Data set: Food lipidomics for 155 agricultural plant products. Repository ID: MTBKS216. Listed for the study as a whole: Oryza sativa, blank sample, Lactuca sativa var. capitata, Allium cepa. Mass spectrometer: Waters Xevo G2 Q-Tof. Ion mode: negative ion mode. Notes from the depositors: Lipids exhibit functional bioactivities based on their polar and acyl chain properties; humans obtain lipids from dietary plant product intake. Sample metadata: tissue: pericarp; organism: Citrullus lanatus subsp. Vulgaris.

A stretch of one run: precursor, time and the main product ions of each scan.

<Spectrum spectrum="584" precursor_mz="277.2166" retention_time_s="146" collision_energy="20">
<mz_values>166.866 178.843 249.164 277.215</mz_values>
<intensity_values>19 15 23 100</intensity_values>
</Spectrum>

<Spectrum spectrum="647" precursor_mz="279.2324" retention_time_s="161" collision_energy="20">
<mz_values>109.900 160.887 196.919</mz_values>
<intensity_values>100 54 89</intensity_values>
</Spectrum>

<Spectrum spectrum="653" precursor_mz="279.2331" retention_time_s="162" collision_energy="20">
<mz_values>100.053 166.861 207.847</mz_values>
<intensity_values>92 100 76</intensity_values>
</Spectrum>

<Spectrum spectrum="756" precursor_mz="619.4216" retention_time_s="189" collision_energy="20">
<mz_values>152.992 609.388</mz_values>
<intensity_values>100 88</intensity_values>
</Spectrum>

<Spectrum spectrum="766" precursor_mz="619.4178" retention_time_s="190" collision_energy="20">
<mz_values>483.282</mz_values>
<intensity_values>100</intensity_values>
</Spectrum>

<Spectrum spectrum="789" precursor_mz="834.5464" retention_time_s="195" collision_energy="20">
<mz_values>140.012 178.829 206.993 225.007 255.240 256.241 320.861 347.259 348.252 348.271 350.280 365.273 366.283 404.899 453.270 524.115 559.264 562.304 746.426 747.467 800.543 800.923 801.465 801.537 802.544 803.535 821.467 834.535</mz_values>
<intensity_values>3 17 11 6 4 6 6 95 8 13 3 21 8 3 3 4 11 6 3 4 100 3 3 34 8 3 4 23</intensity_values>
</Spectrum>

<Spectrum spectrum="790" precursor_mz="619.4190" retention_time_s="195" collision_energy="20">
<mz_values>140.014</mz_values>
<intensity_values>100</intensity_values>
</Spectrum>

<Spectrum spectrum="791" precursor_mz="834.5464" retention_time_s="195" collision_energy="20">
<mz_values>152.986 164.989 178.031 225.001 246.873 255.217 255.239 256.237 295.186 321.237 347.257 347.321 348.255 348.281 365.273 366.274 452.281 559.257 559.458 670.360 717.291 746.460 757.538 788.502 800.540 801.555 802.550 806.225</mz_values>
<intensity_values>4 4 5 20 9 27 26 5 6 3 59 7 11 2 19 3 5 10 5 3 3 3 3 4 100 41 19 3</intensity_values>
</Spectrum>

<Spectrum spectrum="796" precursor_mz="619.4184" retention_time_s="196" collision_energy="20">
<mz_values>573.453</mz_values>
<intensity_values>100</intensity_values>
</Spectrum>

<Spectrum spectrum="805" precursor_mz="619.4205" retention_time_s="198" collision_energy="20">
<mz_values>462.047</mz_values>
<intensity_values>100</intensity_values>
</Spectrum>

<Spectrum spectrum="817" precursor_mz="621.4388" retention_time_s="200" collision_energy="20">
<mz_values>249.316</mz_values>
<intensity_values>100</intensity_values>
</Spectrum>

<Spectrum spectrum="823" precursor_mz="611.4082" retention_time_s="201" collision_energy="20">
<mz_values>142.639 146.971 181.615 198.124 611.409</mz_values>
<intensity_values>37 71 100 71 59</intensity_values>
</Spectrum>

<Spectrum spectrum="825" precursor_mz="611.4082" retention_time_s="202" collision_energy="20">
<mz_values>169.811 611.402</mz_values>
<intensity_values>100 87</intensity_values>
</Spectrum>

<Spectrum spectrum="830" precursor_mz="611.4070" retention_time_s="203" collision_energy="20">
<mz_values>153.367 171.140 181.797</mz_values>
<intensity_values>70 64 100</intensity_values>
</Spectrum>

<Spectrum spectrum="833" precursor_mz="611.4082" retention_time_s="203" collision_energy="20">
<mz_values>189.226</mz_values>
<intensity_values>100</intensity_values>
</Spectrum>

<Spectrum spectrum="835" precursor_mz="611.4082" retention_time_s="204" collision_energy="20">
<mz_values>229.104</mz_values>
<intensity_values>100</intensity_values>
</Spectrum>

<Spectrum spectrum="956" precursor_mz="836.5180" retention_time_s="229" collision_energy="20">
<mz_values>241.005 274.723 278.221 513.293 580.440 584.324 764.521 782.337 801.445</mz_values>
<intensity_values>29 28 71 26 32 100 26 28 39</intensity_values>
</Spectrum>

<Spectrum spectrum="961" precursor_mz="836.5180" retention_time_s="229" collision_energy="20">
<mz_values>141.964 224.065 256.241 277.209 278.218 764.518 765.556 834.495</mz_values>
<intensity_values>13 13 48 14 19 100 33 11</intensity_values>
</Spectrum>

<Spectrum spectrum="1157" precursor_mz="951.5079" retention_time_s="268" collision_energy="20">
<mz_values>482.161 495.163 496.193 497.175 523.160 540.165 541.169 542.153 542.191 550.189 551.205 553.173 554.174 555.188 556.187 557.194 568.205 569.193 596.190 613.203 626.199 627.208 628.214 629.215 905.510 906.511 907.508 951.509</mz_values>
<intensity_values>1 1 2 2 1 20 11 3 1 1 2 4 13 44 22 10 1 1 1 1 11 10 8 3 10 7 3 100</intensity_values>
</Spectrum>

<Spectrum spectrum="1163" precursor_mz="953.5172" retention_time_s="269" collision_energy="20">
<mz_values>481.161 482.147 496.165 540.165 541.170 542.167 543.170 551.200 552.193 553.176 554.180 555.189 556.189 557.192 558.197 569.196 596.183 626.209 627.206 628.211 629.209 905.509 906.514 907.514 908.516 909.507 951.513 953.515</mz_values>
<intensity_values>2 2 4 15 16 12 4 2 3 3 15 39 39 20 5 2 4 7 10 11 5 5 12 7 5 2 52 100</intensity_values>
</Spectrum>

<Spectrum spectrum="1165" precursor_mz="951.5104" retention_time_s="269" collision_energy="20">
<mz_values>497.181 523.164 540.165 541.168 542.156 550.180 551.193 552.188 553.175 554.180 555.188 556.191 557.193 568.191 569.189 595.185 596.188 609.212 626.203 627.207 628.214 629.212 905.505 906.509 907.505 907.544 908.517 951.511</mz_values>
<intensity_values>1 1 16 8 4 1 2 1 2 13 39 21 7 1 1 1 1 1 9 9 5 1 8 8 4 2 1 100</intensity_values>
</Spectrum>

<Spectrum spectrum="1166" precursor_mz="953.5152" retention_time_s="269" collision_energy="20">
<mz_values>482.151 495.168 496.173 497.175 540.166 541.169 542.170 551.185 552.196 553.181 554.176 555.188 556.189 557.186 558.203 568.198 569.199 596.174 626.202 627.201 628.202 629.206 905.509 906.509 907.512 908.523 951.513 953.515</mz_values>
<intensity_values>1 2 1 2 19 20 7 2 2 4 13 43 45 18 5 2 2 2 6 11 9 4 5 10 8 4 54 100</intensity_values>
</Spectrum>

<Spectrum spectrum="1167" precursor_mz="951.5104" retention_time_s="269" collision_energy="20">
<mz_values>482.168 497.178 540.166 541.169 542.163 550.180 551.199 552.190 553.170 554.182 555.187 556.188 557.185 569.191 570.210 594.181 596.192 597.193 626.203 627.207 628.210 629.219 905.504 906.512 907.513 908.510 909.497 951.511</mz_values>
<intensity_values>1 1 16 7 2 1 2 1 2 12 36 16 8 1 1 1 1 1 8 8 5 1 8 7 4 1 1 100</intensity_values>
</Spectrum>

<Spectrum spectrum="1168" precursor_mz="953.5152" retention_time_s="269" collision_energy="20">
<mz_values>481.158 496.169 497.179 498.189 524.185 540.164 541.164 542.168 543.173 551.196 553.180 554.179 555.186 556.191 557.189 558.192 579.174 626.204 627.207 628.206 629.202 630.220 905.505 906.504 907.512 908.520 951.512 953.513</mz_values>
<intensity_values>2 1 2 1 2 17 14 8 1 2 4 17 44 37 20 6 2 6 13 13 6 3 6 10 10 6 51 100</intensity_values>
</Spectrum>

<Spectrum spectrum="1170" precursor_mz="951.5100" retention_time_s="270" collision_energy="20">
<mz_values>448.960 482.160 497.176 498.186 540.165 541.166 542.170 550.190 551.185 552.199 553.173 554.181 555.187 556.189 557.186 568.195 569.196 596.186 597.189 626.204 627.207 628.215 629.219 905.506 906.502 907.517 908.531 951.511</mz_values>
<intensity_values>1 1 1 1 18 6 3 1 1 1 2 13 34 18 7 1 1 1 1 8 6 4 3 9 5 5 1 100</intensity_values>
</Spectrum>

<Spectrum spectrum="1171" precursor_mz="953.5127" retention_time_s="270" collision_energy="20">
<mz_values>239.195 497.185 540.167 541.171 542.167 543.165 551.194 552.195 553.171 554.177 555.186 556.187 557.190 558.195 569.199 596.176 626.203 627.208 628.206 629.213 630.210 905.508 906.515 907.513 908.517 909.508 951.513 953.516</mz_values>
<intensity_values>2 1 17 17 7 1 2 2 3 12 42 38 20 4 2 1 6 13 10 7 2 5 11 8 4 3 57 100</intensity_values>
</Spectrum>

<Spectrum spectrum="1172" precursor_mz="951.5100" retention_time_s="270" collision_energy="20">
<mz_values>482.160 497.178 498.178 523.155 540.164 541.175 542.166 550.197 551.194 552.196 553.179 554.181 555.187 556.191 557.192 577.165 594.186 595.181 596.195 626.203 627.204 628.205 630.218 905.505 906.507 907.512 908.525 951.512</mz_values>
<intensity_values>1 2 1 1 12 6 3 1 2 1 2 11 33 14 6 1 1 1 1 9 8 4 1 8 8 6 1 100</intensity_values>
</Spectrum>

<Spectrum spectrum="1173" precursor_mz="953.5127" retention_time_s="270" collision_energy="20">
<mz_values>483.161 496.161 497.170 540.165 541.166 542.164 543.171 551.192 552.197 553.160 554.178 555.187 556.186 557.190 558.187 611.214 626.197 627.204 628.212 629.208 630.219 905.498 906.514 907.508 908.520 909.520 951.514 953.515</mz_values>
<intensity_values>2 1 3 15 16 7 3 3 2 4 15 36 40 17 5 1 6 9 8 8 2 5 10 10 5 2 48 100</intensity_values>
</Spectrum>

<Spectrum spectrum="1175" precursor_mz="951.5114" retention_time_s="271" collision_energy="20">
<mz_values>497.183 540.168 541.167 542.166 550.191 551.189 552.195 553.180 554.183 555.189 556.189 557.188 567.193 568.193 569.195 594.175 596.189 626.202 627.209 628.213 629.215 630.218 873.497 905.508 906.503 907.511 908.517 951.511</mz_values>
<intensity_values>2 19 7 4 1 2 1 4 13 37 19 7 1 1 1 1 1 7 8 4 1 1 1 9 7 3 1 100</intensity_values>
</Spectrum>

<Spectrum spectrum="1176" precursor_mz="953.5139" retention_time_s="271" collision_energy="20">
<mz_values>497.178 498.190 531.663 540.167 541.167 542.169 543.182 551.182 553.192 554.184 555.190 556.188 557.190 558.191 611.202 626.199 627.208 628.215 629.218 631.212 905.511 905.690 906.503 907.514 908.508 909.509 951.514 953.515</mz_values>
<intensity_values>2 2 1 16 16 8 2 2 3 13 38 34 19 5 2 6 13 9 4 1 4 1 12 10 4 3 54 100</intensity_values>
</Spectrum>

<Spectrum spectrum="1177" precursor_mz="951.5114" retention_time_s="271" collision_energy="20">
<mz_values>497.188 523.173 524.188 540.167 541.168 542.167 550.183 551.195 553.178 554.181 555.188 556.193 557.190 569.220 577.170 594.160 596.190 613.179 626.203 627.207 628.209 629.216 905.505 906.512 907.507 908.511 916.351 951.510</mz_values>
<intensity_values>1 2 1 15 7 3 1 1 2 10 37 15 7 1 1 1 1 1 9 5 4 1 8 6 4 2 1 100</intensity_values>
</Spectrum>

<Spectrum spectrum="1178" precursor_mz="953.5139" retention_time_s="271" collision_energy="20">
<mz_values>495.178 496.172 540.166 541.171 542.167 543.153 551.193 552.192 553.176 553.211 554.181 555.066 555.188 556.190 557.190 558.189 626.204 627.205 628.205 629.213 630.234 905.507 906.513 907.513 908.493 908.542 951.508 953.512</mz_values>
<intensity_values>1 2 14 16 9 2 1 3 5 2 17 2 40 30 18 7 6 11 9 3 1 6 12 9 2 2 47 100</intensity_values>
</Spectrum>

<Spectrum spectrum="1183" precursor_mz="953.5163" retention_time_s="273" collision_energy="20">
<mz_values>482.167 484.146 496.180 524.158 540.170 541.165 542.168 553.184 554.192 555.137 555.188 556.187 557.186 558.195 569.168 569.218 626.188 627.210 628.204 629.203 905.521 906.490 907.456 907.514 908.548 935.944 951.514 953.515</mz_values>
<intensity_values>3 5 4 2 10 14 8 5 12 3 35 42 16 4 6 3 9 12 12 3 4 10 4 6 3 2 65 100</intensity_values>
</Spectrum>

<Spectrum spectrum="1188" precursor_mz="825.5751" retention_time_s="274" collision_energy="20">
<mz_values>120.949 235.081 236.088 253.090 253.103 254.091 277.216 278.220 279.185 279.223 281.251 283.263 284.260 284.273 284.302 285.271 429.265 462.328 513.310 519.344 740.555 768.551 779.567 781.580 825.580</mz_values>
<intensity_values>4 1 1 5 3 2 84 4 2 1 5 100 4 7 5 2 1 1 3 1 1 4 3 2 4</intensity_values>
</Spectrum>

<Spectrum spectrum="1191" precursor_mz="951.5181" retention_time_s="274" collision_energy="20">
<mz_values>123.889 393.163 496.166 497.168 540.164 541.170 542.161 543.154 553.211 554.181 555.124 555.189 556.177 556.201 557.175 559.363 569.199 610.213 613.197 626.189 627.195 628.222 629.209 905.518 906.522 907.508 908.499 951.515</mz_values>
<intensity_values>2 1 1 2 15 6 4 2 2 9 2 42 11 17 6 1 2 5 1 6 6 5 2 8 6 7 3 100</intensity_values>
</Spectrum>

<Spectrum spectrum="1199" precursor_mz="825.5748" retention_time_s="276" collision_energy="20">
<mz_values>115.035 145.047 187.060 215.109 235.083 253.088 254.115 277.216 278.220 279.239 283.266 284.265 307.258 325.306 360.232 445.359 513.305 514.287 519.360 520.371 571.038 705.853 739.505 764.517 768.556 779.543 780.572 825.568</mz_values>
<intensity_values>2 2 1 2 7 7 3 51 14 1 100 18 3 3 2 2 2 1 4 2 2 1 2 4 10 6 2 11</intensity_values>
</Spectrum>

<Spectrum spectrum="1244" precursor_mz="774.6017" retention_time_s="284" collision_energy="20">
<mz_values>110.985 132.154 255.236 283.268 367.723 565.448 588.094 684.899 713.548 716.570 759.670 760.045 774.597</mz_values>
<intensity_values>24 1 1 1 1 1 1 1 1 1 1 1 100</intensity_values>
</Spectrum>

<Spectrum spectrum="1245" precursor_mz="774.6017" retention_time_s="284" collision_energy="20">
<mz_values>110.983 111.043 178.871 253.215 255.230 280.249 344.729 374.219 389.446 432.941 438.382 465.071 772.579 774.601</mz_values>
<intensity_values>48 1 1 1 1 1 3 1 1 1 1 2 1 100</intensity_values>
</Spectrum>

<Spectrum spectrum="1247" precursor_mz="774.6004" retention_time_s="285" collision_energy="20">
<mz_values>109.072 110.985 248.817 253.217 279.235 383.360 390.231 415.781 525.923 764.249 774.599</mz_values>
<intensity_values>1 40 3 1 6 1 1 1 1 1 100</intensity_values>
</Spectrum>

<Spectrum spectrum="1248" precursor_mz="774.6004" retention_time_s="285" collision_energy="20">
<mz_values>110.985 112.991 139.910 168.044 348.772 383.360 391.225 431.126 485.924 583.464 598.412 757.430 774.602</mz_values>
<intensity_values>49 1 1 1 2 1 1 1 1 1 1 1 100</intensity_values>
</Spectrum>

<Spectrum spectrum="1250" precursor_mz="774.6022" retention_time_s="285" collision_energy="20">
<mz_values>101.862 110.985 111.047 120.970 129.904 280.230 311.291 360.102 390.236 438.396 669.466 761.249 774.607</mz_values>
<intensity_values>1 65 3 1 1 1 1 1 1 1 1 1 100</intensity_values>
</Spectrum>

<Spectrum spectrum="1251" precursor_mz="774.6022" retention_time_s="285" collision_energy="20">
<mz_values>110.986 111.990 112.989 253.216 313.206 352.953 383.355 666.536 667.264 705.837 774.601</mz_values>
<intensity_values>34 1 1 1 1 1 1 1 4 1 100</intensity_values>
</Spectrum>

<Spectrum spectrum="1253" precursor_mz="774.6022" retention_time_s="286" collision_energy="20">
<mz_values>109.098 110.986 278.232 460.001 759.011 774.602</mz_values>
<intensity_values>1 49 1 1 1 100</intensity_values>
</Spectrum>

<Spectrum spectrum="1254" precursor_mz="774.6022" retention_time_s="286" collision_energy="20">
<mz_values>110.984 284.261 383.345 390.239 598.507 774.603</mz_values>
<intensity_values>46 1 1 1 1 100</intensity_values>
</Spectrum>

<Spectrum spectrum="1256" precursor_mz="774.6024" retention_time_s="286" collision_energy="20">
<mz_values>110.984 111.120 251.191 284.262 337.352 346.146 408.265 409.948 495.384 715.539 761.033 762.408 774.607</mz_values>
<intensity_values>40 1 1 1 1 6 1 1 1 3 3 1 100</intensity_values>
</Spectrum>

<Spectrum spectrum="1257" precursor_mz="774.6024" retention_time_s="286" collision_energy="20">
<mz_values>110.980 110.986 112.984 253.200 278.214 321.966 337.710 386.977 391.259 607.069 679.568 774.612</mz_values>
<intensity_values>10 26 2 9 1 1 1 1 1 1 1 100</intensity_values>
</Spectrum>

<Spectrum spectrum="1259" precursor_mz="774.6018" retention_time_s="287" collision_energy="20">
<mz_values>110.983 189.217 255.249 286.275 383.356 390.244 521.328 636.227 761.332 762.497 774.602</mz_values>
<intensity_values>57 1 1 2 2 1 1 1 1 1 100</intensity_values>
</Spectrum>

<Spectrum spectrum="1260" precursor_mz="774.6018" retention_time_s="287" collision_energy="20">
<mz_values>110.984 111.938 383.359 392.901 411.062 451.385 516.938 566.260 770.489 774.598</mz_values>
<intensity_values>47 1 1 1 1 1 3 1 1 100</intensity_values>
</Spectrum>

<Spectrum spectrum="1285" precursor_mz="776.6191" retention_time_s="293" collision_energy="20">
<mz_values>100.089 110.985 112.994 158.206 180.910 392.242 434.475 453.928 531.054 745.595 776.617</mz_values>
<intensity_values>1 36 1 2 3 1 1 1 4 1 100</intensity_values>
</Spectrum>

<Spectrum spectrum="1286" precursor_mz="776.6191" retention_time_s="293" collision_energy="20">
<mz_values>110.985 194.948 297.781 392.250 441.060 490.887 542.957 610.103 719.516 724.266 776.618</mz_values>
<intensity_values>49 1 1 1 1 1 1 1 2 1 100</intensity_values>
</Spectrum>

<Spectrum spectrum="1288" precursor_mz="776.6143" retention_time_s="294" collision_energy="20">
<mz_values>110.986 111.990 306.942 383.351 397.012 576.984 665.404 773.834 776.620</mz_values>
<intensity_values>52 1 4 1 1 1 1 1 100</intensity_values>
</Spectrum>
